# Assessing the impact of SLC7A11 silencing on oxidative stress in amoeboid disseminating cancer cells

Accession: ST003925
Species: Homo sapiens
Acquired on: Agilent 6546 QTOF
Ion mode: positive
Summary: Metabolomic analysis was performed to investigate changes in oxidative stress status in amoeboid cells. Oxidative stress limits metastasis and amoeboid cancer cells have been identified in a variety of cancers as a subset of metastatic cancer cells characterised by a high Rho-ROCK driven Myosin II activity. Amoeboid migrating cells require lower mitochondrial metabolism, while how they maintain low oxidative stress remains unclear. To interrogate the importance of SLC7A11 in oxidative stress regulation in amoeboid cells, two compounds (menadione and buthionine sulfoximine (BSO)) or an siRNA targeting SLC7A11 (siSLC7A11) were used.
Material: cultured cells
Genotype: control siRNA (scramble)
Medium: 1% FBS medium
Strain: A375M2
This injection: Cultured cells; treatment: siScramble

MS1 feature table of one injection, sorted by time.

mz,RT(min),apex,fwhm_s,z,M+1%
611.923,3.64,9.7e3,8,-,-
110.059,3.64,7.3e3,5,-,-
252.170,3.64,7.1e3,8,-,-
178.085,3.64,5.8e3,5,-,-
765.906,3.64,5.3e3,8,-,-
313.223,3.66,1.4e4,7,-,-
583.926,3.66,1.0e4,20,1,17
561.944,3.66,8.5e3,16,-,-
146.081,3.66,7.0e3,6,-,-
100.075,3.66,6.4e3,6,-,-
293.194,3.66,5.6e3,6,-,-
605.910,3.66,5.4e3,7,-,-
137.070,3.67,2.6e4,18,-,-
162.112,3.69,2.4e4,10,1,9
122.060,3.69,1.6e4,6,-,-
158.117,3.69,9.9e3,5,-,-
129.078,3.69,8.2e3,5,-,-
200.974,3.69,7.8e3,16,-,-
235.118,3.69,5.4e3,5,-,-
164.929,3.71,2.6e4,12,-,-
453.317,3.71,2.4e4,8,1,32
214.154,3.71,2.3e4,5,1,11
465.317,3.71,1.6e4,6,1,31
115.123,3.71,1.4e4,5,-,-
613.157,3.71,7.0e3,4,-,-
281.124,3.71,6.7e3,7,-,-
214.005,3.71,5.5e3,9,-,-
405.208,3.71,5.5e3,7,-,-
635.139,3.71,5.3e3,5,-,-
294.141,3.71,5.1e3,10,-,-
102.091,3.72,1.5e4,6,-,-
229.154,3.72,1.2e4,6,-,-
142.948,3.72,8.4e3,11,-,-
371.228,3.72,7.4e3,7,-,-
192.024,3.72,6.0e3,10,-,-
209.128,3.74,1.8e4,7,1,14
272.159,3.74,1.6e4,8,-,-
314.207,3.74,9.7e3,7,1,27
124.999,3.76,2.5e4,15,-,-
280.091,3.76,1.4e4,24,1,13
166.062,3.76,8.2e3,16,-,-
206.054,3.76,7.5e3,16,-,-
221.018,3.76,7.4e3,20,-,-
298.095,3.76,5.7e3,6,-,-
136.931,3.77,2.5e4,17,-,-
203.052,3.77,9.8e3,16,-,-
362.875,3.77,8.2e3,13,-,-
120.953,3.77,5.6e3,15,-,-
250.093,3.77,5.5e3,11,-,-
262.127,3.77,5.2e3,10,-,-
334.876,3.79,7.5e3,21,-,-
356.858,3.79,6.4e3,22,-,-
312.894,3.79,6.2e3,32,-,-
102.943,3.81,6.8e3,35,-,-
348.939,3.82,5.5e3,18,-,-
202.924,3.84,2.1e4,145,-,-
220.945,3.84,5.3e3,33,-,-
426.989,3.86,6.8e3,29,-,-
370.920,3.86,5.7e3,15,-,-
652.048,3.86,5.3e3,23,-,-
462.843,3.89,9.5e3,37,-,-
123.067,3.89,6.8e3,9,-,-
241.154,3.91,1.2e4,16,-,-
106.065,3.91,1.2e4,11,-,-
170.081,3.92,2.3e4,11,1,15
162.050,3.92,6.2e3,10,-,-
424.101,3.92,5.9e3,9,1,36
446.083,3.92,5.8e3,9,-,-
283.212,3.94,2.1e4,5,1,13
130.049,3.94,2.0e4,7,-,-
224.906,3.94,1.0e4,37,-,-
331.996,3.94,9.2e3,9,-,-
241.079,3.94,8.9e3,8,-,-
353.978,3.94,6.3e3,12,-,-
140.068,3.94,5.5e3,8,-,-
922.007,3.96,2.5e4,31,-,-
264.898,3.96,1.2e4,36,-,-
169.097,3.96,8.5e3,8,-,-
440.861,3.97,1.2e4,40,-,-
195.112,3.97,5.9e3,9,-,-
258.881,4.01,1.1e4,25,-,-
236.909,4.01,6.2e3,53,-,-
203.222,4.04,8.0e3,14,-,-
218.889,4.06,1.2e4,27,-,-
626.772,4.06,5.1e3,23,-,-
298.869,4.07,8.4e3,20,-,-
456.827,4.09,1.2e4,29,-,-
428.035,4.09,7.7e3,13,-,-
302.891,4.09,6.0e3,24,-,-
434.844,4.11,1.8e4,30,-,-
450.017,4.11,5.7e3,13,-,-
311.312,4.11,5.2e3,25,-,-
228.923,4.11,5.1e3,15,-,-
420.856,4.12,7.0e3,34,-,-
588.832,4.12,5.2e3,8,-,-
959.962,4.14,5.2e3,14,-,-
246.934,4.16,1.1e4,28,-,-
398.874,4.19,1.0e4,210,-,-
632.788,4.19,7.5e3,25,-,-
278.906,4.19,6.0e3,28,-,-
117.931,4.19,5.8e3,8,-,-
654.772,4.19,5.5e3,22,-,-
102.925,4.21,1.4e4,23,-,-
121.050,4.21,1.1e4,27,-,-
450.812,4.21,7.5e3,26,-,-
923.010,4.21,7.0e3,29,-,-
943.987,4.21,6.4e3,17,-,-
428.828,4.22,1.4e4,21,-,-
304.949,4.24,6.7e3,8,-,-
182.964,4.26,1.1e4,6,-,-
128.986,4.26,6.7e3,7,-,-
288.971,4.26,6.4e3,4,-,-
138.974,4.26,5.9e3,5,-,-
427.914,4.26,5.6e3,5,-,-
139.024,4.27,1.3e4,7,-,-
368.876,4.27,1.2e4,6,-,-
242.000,4.27,8.6e3,8,-,-
292.957,4.27,8.2e3,7,-,-
351.994,4.27,6.4e3,6,-,-
160.981,4.27,5.5e3,8,-,-
336.932,4.27,5.2e3,8,-,-
417.961,4.27,5.1e3,8,-,-
218.939,4.29,2.5e4,161,-,-
220.019,4.29,2.5e4,6,-,-
418.878,4.29,1.1e4,88,-,-
202.179,4.29,1.0e4,5,-,-
433.929,4.29,7.0e3,8,-,-
176.947,4.29,6.6e3,7,-,-
375.977,4.29,6.2e3,7,-,-
395.969,4.29,5.7e3,7,-,-
417.965,4.29,5.6e3,7,-,-
154.034,4.29,5.1e3,9,-,-
192.998,4.31,1.6e4,6,1,21
170.012,4.31,1.5e4,7,-,-
241.079,4.31,1.5e4,6,-,-
134.044,4.31,1.4e4,6,-,-
411.946,4.31,1.3e4,8,-,-
254.998,4.31,1.3e4,5,1,24
167.018,4.31,1.1e4,6,-,-
314.950,4.31,1.1e4,7,-,-
214.010,4.31,1.0e4,6,-,-
389.049,4.31,9.8e3,5,-,-
373.084,4.31,8.5e3,3,-,-
109.991,4.31,8.4e3,7,-,-
373.987,4.31,7.9e3,5,-,-
214.002,4.31,7.8e3,6,-,-
341.110,4.31,5.7e3,9,-,-
314.035,4.31,5.6e3,5,-,-
565.928,4.31,5.5e3,7,-,-
144.102,4.31,5.2e3,7,-,-
316.940,4.31,5.2e3,6,-,-
395.981,4.31,5.2e3,6,-,-
609.892,4.31,5.1e3,7,-,-
169.097,4.32,2.3e4,9,1,19
272.159,4.32,1.6e4,5,-,-
363.092,4.32,1.5e4,8,-,-
209.128,4.32,1.4e4,5,-,-
406.028,4.32,1.4e4,6,-,-
156.076,4.32,1.0e4,14,-,-
100.011,4.32,9.0e3,5,-,-
211.008,4.32,6.7e3,6,-,-
204.032,4.32,6.5e3,14,-,-
219.096,4.32,6.0e3,4,-,-
262.127,4.32,5.9e3,5,-,-
269.110,4.32,5.8e3,11,-,-
106.065,4.34,2.4e4,10,-,-
158.153,4.34,1.8e4,7,1,16
396.895,4.34,1.5e4,36,-,-
241.154,4.34,1.3e4,14,1,17
123.067,4.34,1.1e4,11,-,-
105.000,4.34,1.1e4,7,-,-
258.979,4.34,1.0e4,5,-,-
434.942,4.34,1.0e4,9,-,-
407.031,4.34,8.7e3,7,-,-
230.988,4.34,8.0e3,7,-,-
248.031,4.34,7.8e3,5,-,-
456.925,4.34,6.8e3,9,-,-
368.973,4.34,5.9e3,8,-,-
626.869,4.34,5.4e3,7,-,-
214.154,4.34,5.4e3,7,-,-
229.154,4.34,5.2e3,7,-,-
428.925,4.36,2.1e4,7,-,-
423.007,4.36,1.7e4,4,-,-
481.042,4.36,1.5e4,5,1,21
390.967,4.36,1.1e4,8,1,28
470.994,4.36,9.4e3,10,-,-
444.891,4.36,7.7e3,7,-,-
450.907,4.36,7.4e3,8,-,-
139.002,4.36,7.1e3,6,-,-
412.949,4.36,6.9e3,9,-,-
132.987,4.36,6.5e3,8,-,-
124.991,4.36,6.1e3,6,-,-
407.946,4.36,6.0e3,6,-,-
444.988,4.36,5.8e3,5,-,-
152.037,4.37,2.1e4,16,1,12
486.960,4.37,1.3e4,14,-,-
111.007,4.37,1.1e4,6,-,-
449.015,4.37,8.1e3,8,-,-
250.037,4.37,6.1e3,14,-,-
105.044,4.37,6.0e3,12,-,-
